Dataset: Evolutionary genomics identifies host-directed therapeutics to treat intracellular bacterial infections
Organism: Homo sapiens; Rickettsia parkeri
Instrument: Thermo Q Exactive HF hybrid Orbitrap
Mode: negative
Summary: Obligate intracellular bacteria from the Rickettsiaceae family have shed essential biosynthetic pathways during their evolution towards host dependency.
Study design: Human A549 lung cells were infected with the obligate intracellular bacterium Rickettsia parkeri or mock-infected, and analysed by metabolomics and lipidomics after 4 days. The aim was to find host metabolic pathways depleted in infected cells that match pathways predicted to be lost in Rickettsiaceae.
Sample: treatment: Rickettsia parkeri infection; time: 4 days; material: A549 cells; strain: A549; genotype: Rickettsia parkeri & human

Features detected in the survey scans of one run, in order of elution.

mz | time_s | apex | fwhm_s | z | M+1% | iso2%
188.9415 | 579 | 1.3e5 | 14 | - | - | -
241.0115 | 579 | 1.2e5 | 3 | - | - | -
779.0823 | 579 | 1.1e5 | 2 | - | - | -
89.2503 | 579 | 9.4e4 | 4 | - | - | -
617.0294 | 580 | 4.4e5 | 3 | - | - | -
437.0607 | 580 | 2.0e5 | 2 | - | - | -
574.9356 | 580 | 1.2e5 | 4 | - | - | -
715.0068 | 580 | 9.9e4 | 2 | - | - | -
99.9258 | 580 | 9.9e4 | 8 | - | - | -
427.0042 | 580 | 9.8e4 | 3 | - | - | -
456.9246 | 580 | 9.3e4 | 4 | - | - | -
87.0087 | 580 | 3.6e5 | 29 | - | - | -
91.0199 | 580 | 2.8e5 | 5 | - | - | -
233.9298 | 580 | 2.6e5 | 14 | - | - | -
378.9812 | 580 | 1.9e5 | 5 | - | - | -
508.8956 | 580 | 1.3e5 | 4 | - | - | -
91.0002 | 580 | 1.0e5 | 9 | - | - | -
191.0091 | 580 | 9.6e4 | 13 | - | - | -
382.5505 | 580 | 4.3e5 | 6 | 2 | 34 | -
476.9582 | 580 | 1.7e5 | 5 | - | - | -
606.8729 | 580 | 1.6e5 | 5 | - | - | -
318.0941 | 580 | 1.4e5 | 2 | - | - | -
89.0244 | 581 | 1.2e6 | 3 | - | - | -
216.1352 | 581 | 3.7e5 | 3 | 1 | 12 | -
387.0101 | 581 | 1.4e5 | 4 | - | - | -
348.0009 | 581 | 2.6e5 | 2 | - | - | -
174.9883 | 581 | 1.0e5 | 6 | - | - | -
289.0330 | 582 | 2.1e5 | 5 | - | - | -
274.1521 | 582 | 1.0e5 | 3 | - | - | -
342.0877 | 583 | 1.3e6 | 3 | 1 | 33 | 4
210.0285 | 583 | 9.5e5 | 7 | 1 | 5 | -
190.9700 | 583 | 2.5e5 | 3 | - | - | -
246.0731 | 583 | 1.9e5 | 3 | - | - | -
308.0055 | 583 | 1.7e5 | 5 | - | - | -
405.9823 | 583 | 1.6e5 | 5 | - | - | -
96.9742 | 583 | 1.5e5 | 4 | - | - | -
394.0591 | 583 | 1.3e5 | 3 | - | - | -
355.0883 | 583 | 4.2e5 | 3 | 1 | 11 | -
96.9733 | 583 | 1.8e5 | 10 | - | - | -
344.0500 | 583 | 1.0e5 | 3 | - | - | -
453.0649 | 583 | 9.2e4 | 3 | - | - | -
730.1823 | 584 | 1.4e5 | 3 | 1 | 38 | -
632.2047 | 584 | 5.1e5 | 3 | 1 | 26 | -
96.9874 | 584 | 4.2e5 | 5 | - | - | -
91.0077 | 584 | 9.2e4 | 4 | - | - | -
133.0141 | 585 | 9.0e5 | 20 | - | - | -
246.1459 | 585 | 2.7e5 | 3 | 1 | 12 | -
195.0509 | 585 | 2.5e5 | 11 | - | - | -
230.1258 | 585 | 1.8e5 | 3 | - | - | -
191.0703 | 585 | 1.8e5 | 5 | - | - | -
209.0302 | 585 | 1.2e5 | 16 | 1 | 25 | -
540.0536 | 585 | 9.5e5 | 3 | 1 | 17 | 6
73.5679 | 585 | 2.3e5 | 3 | - | - | -
398.1303 | 585 | 2.1e5 | 3 | 1 | 13 | -
218.0669 | 585 | 1.9e5 | 4 | - | - | -
430.2055 | 585 | 1.7e5 | 2 | 1 | 14 | -
73.5693 | 585 | 1.5e5 | 3 | - | - | -
708.1083 | 585 | 1.3e5 | 3 | - | - | -
730.0900 | 585 | 1.0e5 | 3 | - | - | -
282.1209 | 585 | 9.1e4 | 3 | - | - | -
711.0912 | 585 | 3.0e5 | 3 | 2 | 47 | -
858.0566 | 585 | 2.3e5 | 3 | 1 | 27 | -
662.6043 | 585 | 2.0e5 | 3 | - | - | -
391.1471 | 585 | 1.3e5 | 3 | - | - | -
96.9513 | 586 | 3.4e5 | 2 | - | - | -
159.9652 | 587 | 1.1e5 | 15 | - | - | -
134.0471 | 587 | 5.0e5 | 6 | - | - | -
302.1470 | 587 | 1.6e5 | 3 | - | - | -
202.1196 | 587 | 1.0e6 | 3 | 1 | 8 | -
126.9049 | 587 | 8.6e5 | 2 | - | - | -
87.0087 | 587 | 3.6e5 | 5 | - | - | -
300.0965 | 587 | 1.5e5 | 3 | - | - | -
283.1047 | 587 | 1.3e5 | 5 | - | - | -
303.1674 | 587 | 1.2e5 | 3 | - | - | -
173.0090 | 587 | 1.1e5 | 18 | - | - | -
241.0942 | 588 | 1.6e5 | 3 | - | - | -
192.0230 | 588 | 1.4e6 | 21 | - | - | -
111.0087 | 588 | 7.3e5 | 20 | 1 | 7 | 6
454.9765 | 588 | 4.4e5 | 4 | 1 | 7 | -
445.0155 | 588 | 3.8e5 | 4 | - | - | -
275.1249 | 588 | 2.2e5 | 3 | - | - | -
191.0097 | 588 | 1.7e5 | 11 | - | - | -
380.9395 | 588 | 1.1e5 | 7 | - | - | -
358.9474 | 589 | 1.1e5 | 3 | - | - | -
274.1409 | 589 | 1.2e6 | 3 | 1 | 11 | -
134.8651 | 589 | 1.2e6 | 5 | - | - | -
136.8630 | 589 | 4.3e5 | 6 | - | - | -
372.1177 | 589 | 2.7e5 | 3 | - | - | -
91.0004 | 589 | 1.1e5 | 9 | - | - | -
260.1364 | 589 | 9.2e4 | 3 | - | - | -
126.9049 | 590 | 8.4e5 | 2 | - | - | -
314.9054 | 590 | 1.5e5 | 6 | - | - | -
185.9890 | 590 | 1.4e5 | 11 | - | - | -
444.8199 | 590 | 1.3e5 | 6 | - | - | -
346.8426 | 590 | 1.3e5 | 6 | - | - | -
713.8459 | 590 | 1.2e5 | 3 | 2 | 83 | -
519.0521 | 590 | 3.8e5 | 4 | 1 | 15 | -
96.9664 | 590 | 1.7e5 | 12 | - | - | -
593.0895 | 590 | 9.3e4 | 3 | - | - | -
290.9677 | 590 | 4.6e5 | 4 | 1 | 6 | -
431.0361 | 590 | 3.0e5 | 3 | - | - | -
388.9446 | 590 | 1.1e5 | 3 | - | - | -
533.1058 | 590 | 9.2e4 | 3 | - | - | -
194.9242 | 591 | 9.8e4 | 28 | - | - | -
89.0244 | 591 | 1.1e6 | 5 | - | - | -
656.0420 | 591 | 1.0e5 | 3 | - | - | -
126.9049 | 592 | 8.7e5 | 3 | - | - | -
319.0368 | 592 | 3.7e5 | 3 | 1 | 10 | -
216.9284 | 592 | 2.1e5 | 7 | - | - | -
412.8823 | 592 | 1.0e5 | 6 | - | - | -
354.0614 | 592 | 1.2e6 | 2 | 1 | 12 | 5
232.1302 | 592 | 5.0e5 | 3 | 1 | 7 | -
193.0236 | 592 | 2.7e5 | 21 | - | - | -
308.0987 | 592 | 2.0e5 | 11 | - | - | -
530.1730 | 592 | 1.4e5 | 2 | - | - | -
560.0810 | 592 | 1.3e5 | 2 | - | - | -
114.9330 | 592 | 1.3e5 | 3 | - | - | -
259.1412 | 592 | 1.1e5 | 5 | - | - | -
370.9786 | 593 | 4.0e5 | 7 | - | - | -
269.0892 | 593 | 2.0e5 | 3 | - | - | -
752.2476 | 593 | 1.5e5 | 3 | 1 | 26 | -
189.0881 | 593 | 1.1e5 | 3 | - | - | -
298.9302 | 593 | 1.0e5 | 3 | - | - | -
621.0381 | 593 | 2.7e5 | 3 | 1 | 23 | -
288.1313 | 593 | 1.5e5 | 3 | - | - | -
613.1401 | 593 | 5.0e5 | 3 | 1 | 23 | -
96.9515 | 593 | 2.3e5 | 2 | - | - | -
90.9870 | 593 | 2.0e5 | 2 | - | - | -
260.1251 | 594 | 2.7e5 | 7 | 1 | 16 | -
606.3314 | 594 | 1.9e5 | 3 | - | - | -
151.5188 | 594 | 5.6e5 | 3 | - | - | -
633.0346 | 594 | 4.1e5 | 3 | 2 | 44 | -
151.5227 | 594 | 3.9e5 | 3 | - | - | -
67.4540 | 594 | 2.6e5 | 3 | - | - | -
706.0005 | 594 | 2.3e5 | 3 | 1 | 27 | 18
682.0223 | 594 | 1.3e5 | 3 | 1 | 33 | -
151.7695 | 594 | 1.1e5 | 3 | - | - | -
704.0521 | 595 | 5.0e5 | 4 | 1 | 27 | 8
239.0165 | 595 | 3.9e5 | 3 | - | - | -
628.0569 | 595 | 3.8e5 | 4 | 1 | 26 | -
91.0201 | 595 | 2.3e5 | 3 | - | - | -
792.0687 | 595 | 1.3e5 | 3 | - | - | -
248.0776 | 595 | 3.5e5 | 4 | 1 | 9 | -
289.1153 | 595 | 1.0e5 | 3 | - | - | -
90.9877 | 595 | 2.5e5 | 4 | - | - | -
202.0721 | 595 | 9.3e4 | 4 | - | - | -
726.0344 | 596 | 1.5e5 | 4 | - | - | -
378.4817 | 596 | 1.1e5 | 5 | 1 | 39 | -
282.9624 | 596 | 6.5e5 | 2 | - | - | -
370.9786 | 596 | 4.4e5 | 3 | 1 | 9 | -
377.0128 | 596 | 1.9e5 | 8 | 1 | 24 | -
191.0663 | 596 | 1.5e5 | 2 | - | - | -
190.9697 | 596 | 1.5e5 | 2 | - | - | -
427.4702 | 596 | 1.3e5 | 5 | 1 | 23 | -
194.9464 | 597 | 1.3e6 | 3 | - | - | -
292.9235 | 597 | 2.9e5 | 2 | - | - | -
237.8975 | 597 | 1.6e5 | 3 | - | - | -
436.0443 | 597 | 1.3e5 | 2 | - | - | -
346.8429 | 597 | 1.0e5 | 3 | - | - | -
314.9053 | 597 | 9.9e4 | 2 | - | - | -
523.9991 | 597 | 9.0e4 | 2 | - | - | -
216.9283 | 597 | 1.6e5 | 3 | - | - | -
294.8711 | 597 | 1.4e5 | 3 | - | - | -
191.0277 | 597 | 1.2e5 | 8 | - | - | -
436.0331 | 598 | 9.6e4 | 2 | - | - | -
132.8678 | 599 | 1.3e6 | 4 | - | - | -
134.8651 | 599 | 1.1e6 | 5 | - | - | -
288.9871 | 599 | 8.3e5 | 3 | 1 | 7 | -
187.9418 | 599 | 7.4e5 | 8 | - | - | -
232.9314 | 599 | 6.2e5 | 7 | 1 | 15 | -
216.9093 | 599 | 5.4e5 | 3 | - | - | -
195.9268 | 599 | 4.5e5 | 2 | - | - | -
97.9594 | 599 | 4.2e5 | 2 | - | - | -
136.8630 | 599 | 4.1e5 | 5 | - | - | -
196.8848 | 599 | 3.8e5 | 3 | - | - | -
176.9168 | 599 | 3.0e5 | 2 | - | - | -
319.1623 | 599 | 2.9e5 | 2 | - | - | -
523.9891 | 599 | 1.9e5 | 2 | - | - | -
264.9426 | 599 | 1.8e5 | 3 | - | - | -
449.1532 | 599 | 1.7e5 | 2 | 1 | 27 | -
633.0061 | 599 | 1.3e5 | 2 | - | - | -
164.9475 | 599 | 1.1e5 | 3 | - | - | -
79.9573 | 599 | 1.1e5 | 1 | - | - | -
547.1207 | 599 | 9.0e4 | 2 | - | - | -
237.8881 | 599 | 6.6e5 | 4 | - | - | -
87.0087 | 599 | 3.4e5 | 25 | - | - | -
346.8137 | 599 | 1.2e5 | 2 | - | - | -
346.8236 | 599 | 1.1e5 | 3 | - | - | -
294.8617 | 599 | 1.0e5 | 3 | - | - | -
216.9186 | 600 | 1.9e5 | 4 | - | - | -
314.8959 | 600 | 9.4e4 | 4 | - | - | -
89.0244 | 600 | 1.1e6 | 8 | - | - | -
426.0224 | 600 | 1.3e6 | 21 | 1 | 11 | -
191.0659 | 600 | 1.7e5 | 6 | - | - | -
292.9235 | 600 | 1.4e5 | 3 | - | - | -
216.9283 | 600 | 1.3e5 | 3 | - | - | -
191.0096 | 600 | 1.0e5 | 5 | - | - | -
190.9718 | 601 | 1.9e5 | 8 | - | - | -
523.9996 | 601 | 1.0e5 | 2 | - | - | -
296.0379 | 601 | 9.1e5 | 3 | 1 | 9 | 8
370.9794 | 601 | 2.7e5 | 4 | - | - | -
191.0299 | 601 | 1.0e5 | 9 | - | - | -
663.0234 | 602 | 3.4e5 | 3 | 1 | 21 | -
91.0192 | 602 | 2.5e5 | 6 | - | - | -
190.9691 | 602 | 1.6e5 | 6 | - | - | -
685.0047 | 602 | 1.3e5 | 4 | - | - | -
716.9442 | 602 | 1.1e5 | 4 | - | - | -
78.9590 | 602 | 9.3e5 | 6 | - | - | -
402.9949 | 602 | 6.8e5 | 8 | - | - | -
587.0302 | 602 | 3.7e5 | 3 | 1 | 15 | -
141.2622 | 602 | 3.0e5 | 3 | - | - | -
565.2943 | 602 | 2.5e5 | 3 | - | - | -
664.9730 | 602 | 2.2e5 | 3 | 1 | 20 | 19
96.9874 | 602 | 2.2e5 | 6 | - | - | -
141.2657 | 602 | 2.1e5 | 3 | - | - | -
191.0695 | 602 | 1.9e5 | 8 | - | - | -
592.0078 | 602 | 1.9e5 | 3 | 2 | 61 | -
62.8955 | 602 | 1.2e5 | 3 | - | - | -
564.8172 | 602 | 9.1e4 | 3 | - | - | -
62.7840 | 603 | 7.9e5 | 3 | - | - | -
62.7850 | 603 | 4.2e5 | 3 | - | - | -
621.0377 | 603 | 3.9e5 | 2 | 1 | 21 | -
565.3053 | 603 | 1.8e5 | 3 | - | - | -
356.9887 | 603 | 1.4e5 | 3 | - | - | -
564.7914 | 603 | 1.9e5 | 3 | - | - | -
565.2822 | 603 | 1.7e5 | 3 | - | - | -
323.1460 | 603 | 1.3e6 | 2 | 1 | 12 | -
89.0244 | 603 | 1.2e6 | 14 | - | - | -
126.9049 | 603 | 8.8e5 | 8 | - | - | -
273.0018 | 603 | 5.6e5 | 3 | 1 | 9 | -
576.0330 | 603 | 1.2e5 | 3 | 2 | 52 | -
421.1233 | 603 | 1.0e5 | 3 | - | - | -
633.0231 | 604 | 2.0e5 | 3 | 1 | 30 | 21
357.0003 | 604 | 1.3e5 | 3 | - | - | -
275.0175 | 604 | 1.8e5 | 7 | - | - | -
536.0690 | 605 | 9.6e4 | 3 | - | - | -
588.0753 | 606 | 7.6e5 | 2 | 1 | 19 | 5
523.0580 | 606 | 3.8e5 | 3 | 1 | 16 | 10
545.0258 | 606 | 1.3e5 | 3 | 1 | 32 | 15
478.9999 | 606 | 1.2e5 | 3 | 1 | 20 | -
447.0486 | 606 | 2.0e5 | 3 | 1 | 27 | 26
61.9882 | 607 | 7.1e5 | 5 | - | - | -
387.1176 | 607 | 1.0e5 | 6 | - | - | -
126.9049 | 607 | 9.0e5 | 11 | - | - | -
353.0045 | 607 | 5.9e5 | 2 | 1 | 9 | -
210.9499 | 607 | 5.4e5 | 11 | 1 | 12 | 18
114.9886 | 607 | 5.1e5 | 4 | 1 | 12 | -
130.9835 | 607 | 4.8e5 | 11 | 1 | 15 | 13
272.9590 | 607 | 3.9e5 | 4 | 1 | 26 | 30
304.9088 | 607 | 2.4e5 | 11 | 1 | 20 | 20
90.9879 | 607 | 2.4e5 | 4 | - | - | -
164.9443 | 607 | 1.7e5 | 6 | - | - | -
226.9660 | 607 | 1.4e5 | 5 | - | - | -
262.9214 | 607 | 1.2e5 | 4 | 1 | 11 | 16
278.9247 | 607 | 9.3e4 | 4 | 1 | 25 | 28
652.0471 | 608 | 2.9e5 | 5 | 1 | 20 | -
640.1406 | 608 | 2.1e5 | 2 | 1 | 23 | 7
148.9495 | 608 | 9.4e4 | 11 | - | - | -
91.0200 | 609 | 2.5e5 | 11 | - | - | -
633.1132 | 609 | 6.0e5 | 2 | 1 | 36 | 30
306.0765 | 609 | 4.4e5 | 2 | 1 | 12 | -
114.9886 | 609 | 4.2e5 | 11 | - | - | -
709.1224 | 609 | 4.0e5 | 2 | 1 | 26 | 12
67.9060 | 609 | 3.7e5 | 2 | - | - | -
177.0338 | 609 | 3.2e5 | 3 | 1 | 6 | -
665.0644 | 609 | 2.9e5 | 3 | 1 | 31 | 24
67.9072 | 609 | 2.3e5 | 2 | - | - | -
580.0792 | 609 | 2.0e5 | 2 | 1 | 28 | -
96.9720 | 609 | 1.6e5 | 2 | - | - | -
158.9429 | 609 | 1.6e5 | 6 | - | - | -
159.0168 | 609 | 1.5e5 | 3 | - | - | -
152.7863 | 609 | 1.3e5 | 2 | - | - | -
504.0696 | 609 | 1.1e5 | 3 | 1 | 32 | 27
195.0509 | 609 | 1.1e5 | 5 | - | - | -
152.7903 | 609 | 1.0e5 | 2 | - | - | -
380.0152 | 609 | 9.0e4 | 3 | 1 | 26 | -
353.0596 | 610 | 1.1e6 | 3 | 1 | 13 | 8
622.1300 | 610 | 1.5e5 | 2 | 2 | 70 | -
91.0189 | 610 | 2.3e5 | 4 | - | - | -
731.0930 | 610 | 9.2e4 | 4 | 1 | 58 | 26
159.0146 | 610 | 1.6e5 | 6 | - | - | -
554.1237 | 611 | 1.2e5 | 3 | - | - | -
158.9397 | 611 | 1.2e5 | 3 | - | - | -
78.9590 | 612 | 6.9e5 | 5 | - | - | -
61.9882 | 612 | 5.9e5 | 5 | - | - | -
742.0692 | 612 | 1.3e6 | 3 | 1 | 25 | 6
146.9385 | 612 | 1.3e6 | 50 | - | - | -
241.0595 | 613 | 1.7e5 | 19 | - | - | -
485.1990 | 613 | 1.0e5 | 3 | - | - | -
160.9760 | 614 | 1.2e6 | 8 | - | - | -
61.9882 | 614 | 6.4e5 | 5 | - | - | -
159.0169 | 614 | 1.1e5 | 3 | - | - | -
604.0703 | 615 | 3.0e5 | 2 | 1 | 18 | -
369.5899 | 615 | 1.5e5 | 2 | 2 | 33 | -
308.9781 | 615 | 1.5e5 | 4 | - | - | -
406.9638 | 615 | 1.5e5 | 6 | - | - | -
360.9706 | 615 | 1.3e5 | 4 | - | - | -
402.0110 | 615 | 1.3e5 | 15 | - | - | -
78.9590 | 615 | 6.2e5 | 4 | - | - | -
469.9929 | 615 | 9.6e4 | 4 | 2 | 33 | -
364.9578 | 615 | 9.4e4 | 3 | 2 | 34 | -
64.3373 | 616 | 7.6e5 | 3 | - | - | -
64.3384 | 616 | 4.5e5 | 3 | - | - | -
315.9694 | 616 | 2.9e5 | 3 | 2 | 29 | -
144.7569 | 616 | 2.8e5 | 3 | - | - | -
632.9466 | 616 | 2.5e5 | 3 | 1 | 31 | 27
111.0087 | 616 | 2.4e5 | 3 | - | - | -
144.7606 | 616 | 2.1e5 | 3 | - | - | -
605.9865 | 616 | 1.4e5 | 3 | 1 | 30 | -
64.4487 | 616 | 1.1e5 | 3 | - | - | -
299.9943 | 616 | 6.1e5 | 3 | 2 | 31 | -
600.9988 | 616 | 3.8e5 | 3 | 1 | 38 | 14
590.0122 | 616 | 2.9e5 | 3 | 2 | 44 | -
529.1075 | 616 | 2.0e5 | 2 | 2 | 45 | -
300.9931 | 616 | 1.3e5 | 3 | 2 | 30 | -
423.0300 | 616 | 1.2e5 | 15 | - | - | -
535.0846 | 616 | 9.4e4 | 3 | - | - | -
348.9830 | 617 | 2.6e5 | 4 | 2 | 22 | -
159.0145 | 617 | 1.3e5 | 4 | - | - | -
158.9402 | 617 | 1.1e5 | 5 | 1 | 12 | -
96.9603 | 618 | 1.6e5 | 6 | - | - | -
162.8390 | 618 | 3.3e5 | 1 | - | - | -
160.8419 | 618 | 2.9e5 | 1 | - | - | -
164.8359 | 618 | 1.0e5 | 2 | - | - | -
368.9993 | 619 | 2.0e5 | 3 | - | - | -
89.0244 | 619 | 1.2e6 | 4 | - | - | -
61.9882 | 619 | 5.8e5 | 5 | - | - | -
126.9049 | 619 | 8.4e5 | 4 | - | - | -
78.9590 | 619 | 5.8e5 | 7 | - | - | -
442.0171 | 619 | 2.7e5 | 16 | 1 | 12 | -
547.9574 | 619 | 2.2e5 | 20 | - | - | -
638.0313 | 619 | 1.7e5 | 4 | 1 | 19 | -
102.9487 | 621 | 2.7e5 | 64 | - | - | -
529.1080 | 621 | 1.9e5 | 3 | 2 | 45 | -
91.0194 | 621 | 2.2e5 | 4 | - | - | -
126.9049 | 623 | 8.0e5 | 2 | - | - | -
89.0245 | 624 | 1.1e6 | 13 | - | - | -
61.9882 | 624 | 5.7e5 | 5 | - | - | -
87.0088 | 624 | 2.8e5 | 2 | 1 | 4 | -
126.9049 | 628 | 8.7e5 | 3 | - | - | -
61.9882 | 628 | 5.3e5 | 1 | - | - | -
78.9590 | 629 | 4.6e5 | 3 | - | - | -
87.0088 | 630 | 2.9e5 | 6 | - | - | -
126.9050 | 630 | 8.9e5 | 1 | - | - | -
61.9883 | 631 | 5.6e5 | 5 | - | - | -
78.9591 | 631 | 4.9e5 | 4 | - | - | -
126.9050 | 635 | 8.9e5 | 1 | - | - | -
78.9591 | 635 | 4.6e5 | 2 | - | - | -
90.9878 | 635 | 2.2e5 | 4 | - | - | -
96.9524 | 635 | 1.2e5 | 4 | - | - | -
61.9883 | 635 | 5.1e5 | 5 | - | - | -
290.4356 | 635 | 2.5e5 | 20 | - | - | -
581.8787 | 635 | 1.8e5 | 17 | - | - | -
576.9111 | 635 | 1.6e5 | 37 | - | - | -
91.0187 | 635 | 1.4e5 | 1 | - | - | -
226.9275 | 635 | 1.4e5 | 22 | - | - | -
558.8998 | 635 | 1.4e5 | 24 | 1 | 19 | -
505.9887 | 635 | 9.4e4 | 26 | 1 | 13 | -
320.8864 | 635 | 1.1e5 | 27 | - | - | -
126.9049 | 636 | 8.1e5 | 1 | - | - | -
91.0201 | 636 | 2.1e5 | 3 | - | - | -
91.0194 | 637 | 1.8e5 | 1 | - | - | -
535.8727 | 638 | 9.2e4 | 16 | - | - | -
78.9590 | 639 | 4.1e5 | 4 | - | - | -
126.9050 | 640 | 8.5e5 | 1 | - | - | -
604.9061 | 640 | 3.1e5 | 34 | - | - | -
126.9050 | 641 | 8.7e5 | 2 | - | - | -
61.9883 | 641 | 5.5e5 | 4 | - | - | -
96.9874 | 641 | 1.1e5 | 5 | - | - | -
126.9050 | 644 | 8.5e5 | 3 | - | - | -
78.9590 | 644 | 4.3e5 | 4 | - | - | -
61.9882 | 645 | 6.3e5 | 5 | - | - | -
133.0142 | 645 | 1.0e5 | 50 | - | - | -
126.9049 | 645 | 9.1e5 | 3 | - | - | -
102.9487 | 645 | 2.9e5 | 17 | - | - | -
575.6302 | 645 | 2.1e5 | 3 | 2 | 39 | -
597.1515 | 646 | 2.7e5 | 3 | 2 | 40 | -
401.4158 | 647 | 5.4e5 | 18 | 2 | 27 | -
126.9049 | 648 | 9.4e5 | 2 | - | - | -
126.9049 | 649 | 8.7e5 | 1 | - | - | -
61.9882 | 650 | 5.7e5 | 2 | - | - | -
89.0245 | 651 | 1.2e6 | 12 | - | - | -
126.9050 | 651 | 9.0e5 | 1 | - | - | -
78.9590 | 651 | 3.9e5 | 2 | - | - | -
389.9020 | 651 | 2.7e5 | 6 | 2 | 24 | -
96.9518 | 651 | 1.0e5 | 9 | - | - | -
61.9882 | 651 | 6.4e5 | 2 | - | - | -
61.9882 | 652 | 6.0e5 | 1 | - | - | -
102.9487 | 652 | 2.8e5 | 2 | 1 | 4 | -
78.9590 | 653 | 4.0e5 | 2 | - | - | -
61.9882 | 654 | 5.7e5 | 1 | - | - | -
126.9050 | 654 | 9.0e5 | 4 | - | - | -
78.9590 | 655 | 4.1e5 | 4 | - | - | -
409.4133 | 656 | 1.3e5 | 6 | - | - | -
126.9050 | 656 | 9.5e5 | 2 | - | - | -
61.9883 | 657 | 6.5e5 | 2 | - | - | -
126.9050 | 659 | 9.6e5 | 2 | - | - | -
102.9487 | 659 | 2.8e5 | 7 | - | - | -
78.9590 | 660 | 3.8e5 | 5 | - | - | -
87.0088 | 660 | 3.3e5 | 6 | - | - | -
